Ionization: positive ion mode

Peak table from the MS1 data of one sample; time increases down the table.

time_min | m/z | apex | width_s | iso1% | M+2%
7.62 | 133.098 | 1.2e1 | 4 | - | -
7.63 | 683.399 | 1.6e1 | 4 | - | -
7.63 | 171.098 | 1.0e1 | 5 | - | -
7.63 | 126.968 | 5.1e0 | 6 | - | -
7.64 | 131.970 | 5.1e0 | 6 | - | -
7.65 | 167.146 | 9.1e0 | 4 | - | -
7.65 | 113.020 | 6.1e0 | 5 | - | -
7.66 | 599.273 | 2.6e1 | 2 | - | -
7.66 | 115.970 | 1.7e1 | 8 | - | -
7.67 | 154.991 | 1.4e1 | 4 | - | -
7.67 | 159.123 | 8.7e0 | 2 | - | -
7.69 | 162.137 | 2.5e1 | 6 | - | -
7.69 | 121.105 | 1.6e1 | 6 | - | -
7.70 | 237.139 | 3.6e1 | 2 | - | -
7.70 | 171.990 | 1.5e1 | 9 | - | -
7.70 | 117.966 | 6.5e0 | 3 | - | -
7.72 | 112.020 | 3.5e1 | 11 | - | -
7.72 | 270.074 | 1.6e1 | 5 | - | -
7.73 | 186.960 | 3.1e1 | 5 | - | -
7.73 | 524.223 | 8.1e0 | 4 | - | -
7.75 | 112.963 | 1.1e1 | 4 | - | -
7.75 | 117.937 | 8.1e0 | 10 | - | -
7.75 | 208.934 | 8.1e0 | 9 | - | -
7.75 | 198.153 | 7.1e0 | 4 | - | -
7.75 | 140.960 | 4.1e0 | 3 | - | -
7.76 | 159.962 | 1.2e1 | 10 | - | -
7.76 | 119.089 | 1.1e1 | 3 | - | -
7.77 | 141.962 | 3.9e1 | 4 | - | -
7.77 | 113.016 | 1.0e1 | 4 | - | -
7.78 | 127.968 | 6.1e0 | 4 | - | -
7.81 | 115.968 | 2.2e1 | 7 | - | -
7.81 | 114.974 | 1.4e1 | 12 | - | -
7.81 | 139.991 | 1.6e1 | 4 | - | -
7.81 | 143.957 | 1.1e1 | 5 | - | -
7.82 | 112.518 | 9.1e0 | 8 | - | -
7.82 | 117.961 | 6.1e0 | 3 | - | -
7.82 | 102.019 | 5.1e0 | 8 | - | -
7.85 | 186.954 | 4.6e1 | 13 | - | -
7.85 | 139.983 | 1.4e1 | 6 | - | -
7.85 | 129.955 | 5.3e0 | 5 | - | -
